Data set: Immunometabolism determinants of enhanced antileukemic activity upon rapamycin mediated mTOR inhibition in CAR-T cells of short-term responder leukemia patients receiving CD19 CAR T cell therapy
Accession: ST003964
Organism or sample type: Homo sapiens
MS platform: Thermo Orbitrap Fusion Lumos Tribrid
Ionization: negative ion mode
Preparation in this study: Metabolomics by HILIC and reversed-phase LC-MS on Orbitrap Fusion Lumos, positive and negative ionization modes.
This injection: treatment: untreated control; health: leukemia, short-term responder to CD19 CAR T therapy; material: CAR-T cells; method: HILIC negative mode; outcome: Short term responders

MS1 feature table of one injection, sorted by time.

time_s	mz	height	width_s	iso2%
815	121.030	2.1e5	9	-
816	234.976	3.8e5	147	-
816	202.027	4.1e5	28	-
816	117.019	3.9e5	49	-
816	121.030	2.1e5	5	-
816	236.992	1.4e5	31	-
816	96.976	1.1e5	5	-
816	154.947	1.1e5	109	-
817	359.015	7.2e4	93	-
817	173.958	6.6e4	108	-
817	96.973	5.8e4	17	-
818	196.994	8.3e4	89	-
819	115.040	2.4e5	11	-
819	111.009	1.1e5	17	-
820	131.035	1.1e5	10	-
820	101.024	1.9e5	10	-
823	132.868	2.4e5	18	-
823	94.981	1.5e5	6	-
825	87.009	1.7e5	14	-
825	121.044	1.2e5	15	-
825	96.976	1.0e5	3	-
825	237.871	6.2e4	77	-
825	93.009	6.3e4	4	-
825	166.984	4.1e4	125	-
827	129.056	1.7e5	16	-
828	121.030	2.1e5	8	-
830	121.044	1.2e5	2	-
831	132.868	2.2e5	9	-
831	94.981	1.6e5	6	-
831	96.976	1.0e5	4	-
831	210.910	3.2e5	100	-
833	129.056	1.8e5	6	-
833	308.887	7.6e4	87	-
834	72.993	1.3e5	2	-
836	121.044	1.2e5	12	-
837	117.019	3.5e5	12	-
837	87.009	1.7e5	14	-
837	94.981	1.5e5	9	-
837	234.872	5.9e4	74	-
839	121.030	2.2e5	9	-
840	101.024	1.8e5	3	-
841	133.014	2.6e5	10	-
841	292.914	1.9e5	127	-
841	239.871	4.2e4	68	-
842	132.868	1.9e5	4	-
842	220.996	6.0e4	108	-
843	115.040	2.6e5	22	-
844	101.024	1.9e5	5	-
844	142.020	1.5e5	70	-
845	129.056	1.8e5	13	-
847	230.980	1.5e5	90	-
848	215.960	3.7e5	48	-
848	72.993	1.1e5	4	-
848	240.871	9.7e4	81	-
848	93.009	6.4e4	2	-
849	101.024	1.8e5	2	-
849	236.971	1.5e5	147	-
849	368.900	7.4e4	80	-
851	268.942	4.3e5	86	-
851	133.014	1.9e5	7	-
851	238.870	6.7e4	86	-
851	72.993	1.1e5	5	-
852	96.975	7.3e4	3	-
854	101.024	1.9e5	5	-
854	87.009	1.7e5	7	-
854	103.040	8.9e4	106	-
854	374.917	6.4e4	90	-
856	233.979	1.6e5	93	-
856	94.981	1.4e5	2	-
857	96.976	8.1e4	4	-
857	244.965	5.8e4	36	-
859	133.014	1.6e5	3	-
859	87.009	1.7e5	7	-
859	72.993	1.2e5	17	-
860	96.976	8.8e4	3	-
861	119.035	5.8e5	56	-
861	101.024	2.1e5	9	-
862	132.868	1.9e5	8	-
862	131.035	9.0e4	16	-
863	87.009	1.8e5	6	-
864	94.981	1.5e5	10	-
864	96.976	8.9e4	4	-
865	132.868	2.0e5	3	-
865	240.970	1.5e5	38	-
866	242.966	9.4e4	37	-
866	88.988	7.7e4	4	-
868	96.976	1.1e5	5	-
869	103.040	9.9e4	15	-
870	87.009	1.7e5	5	-
870	94.981	1.3e5	13	-
870	101.024	2.0e5	8	-
871	155.002	5.6e5	11	-
871	124.122	9.1e4	32	-
871	168.836	4.3e4	36	-
871	96.976	1.0e5	2	-
873	96.960	1.1e5	28	-
873	72.993	1.1e5	6	-
874	96.976	1.2e5	3	-
875	101.024	2.0e5	6	-
876	132.868	2.2e5	5	-
876	87.009	1.9e5	17	-
877	131.035	9.3e4	4	-
877	130.957	5.9e4	96	-
877	218.006	1.8e5	111	-
878	208.921	6.4e4	84	-
880	96.976	1.3e5	6	-
881	127.001	1.1e5	42	-
881	101.024	2.0e5	5	-
882	143.071	1.3e5	149	-
883	129.056	2.2e5	40	-
884	155.002	5.6e5	11	-
884	131.035	1.0e5	9	-
884	390.965	9.3e4	69	-
884	113.024	5.5e4	122	-
885	90.028	5.2e4	250	-
888	122.025	6.6e4	121	-
888	374.992	7.8e4	64	-
891	101.024	2.1e5	8	-
891	210.931	1.4e5	36	-
891	132.868	2.7e5	15	-
891	134.865	2.0e5	142	-
891	170.833	6.5e4	35	-
892	255.233	4.3e5	148	-
892	235.954	5.8e4	33	-
892	159.066	5.0e4	118	-
893	129.056	2.2e5	14	-
893	87.009	1.9e5	7	-
893	94.981	1.4e5	13	-
893	284.268	1.2e5	21	-
893	450.903	4.1e4	71	-
893	381.009	5.3e4	55	-
894	101.024	2.0e5	3	-
894	171.103	1.4e5	152	-
894	136.863	7.7e4	146	-
894	247.956	4.3e4	61	-
895	221.155	5.5e4	58	-
895	223.020	7.2e4	118	-
895	234.921	6.5e4	94	-
895	286.898	5.9e4	74	-
896	174.954	9.6e4	105	-
896	339.200	8.7e4	47	-
896	297.153	6.4e4	49	-
896	256.236	8.0e4	47	-
896	294.179	5.6e4	36	-
897	314.979	1.1e5	82	-
897	131.035	9.8e4	13	-
897	223.028	8.3e4	28	-
897	243.010	5.4e4	38	-
897	286.912	5.0e4	24	-
898	121.030	2.6e5	49	-
898	138.020	1.4e5	145	-
898	157.087	1.1e5	149	-
898	103.040	9.9e4	31	-
898	117.056	6.8e4	123	-
898	122.033	5.2e4	150	-
898	358.944	5.2e4	69	-
898	202.987	5.0e4	71	-
898	135.045	4.8e4	143	-
898	213.150	4.4e4	104	-
898	233.924	4.3e4	41	-
898	160.842	4.3e4	10	-
898	208.935	3.1e5	36	-
898	232.925	3.0e5	104	-
898	293.176	2.8e5	111	-
898	299.006	2.0e5	67	-
898	325.184	1.8e5	47	-
898	311.169	1.7e5	124	-
898	276.940	1.4e5	118	-
898	94.981	1.4e5	5	-
898	127.001	1.2e5	17	-
898	239.060	8.6e4	40	-
898	98.972	7.4e4	35	-
898	165.041	6.3e4	29	-
898	352.928	5.6e4	47	-
898	236.105	5.4e4	45	-
898	109.041	4.9e4	122	-
898	309.171	4.7e4	47	-
898	269.212	4.6e4	48	-
898	245.984	4.5e4	119	-
898	292.946	4.5e4	38	-
899	75.009	4.2e5	9	-
899	115.040	3.4e5	56	-
899	185.118	6.5e4	117	-
900	101.024	2.5e5	7	-
900	100.004	9.5e4	5	-
901	136.052	1.4e5	2	-
902	85.004	4.1e5	16	-
902	117.019	3.1e5	65	-
902	114.020	1.7e5	21	-
902	88.004	8.5e4	14	-
902	132.030	7.4e4	8	-
902	72.993	2.8e5	22	-
902	96.009	2.3e5	4	-
902	112.004	4.8e4	21	-
902	100.999	4.1e4	7	-
903	90.020	8.7e4	7	-
906	84.009	2.5e5	20	-
906	102.020	2.0e5	20	-
906	116.035	1.5e5	21	-
906	126.020	6.3e4	21	-
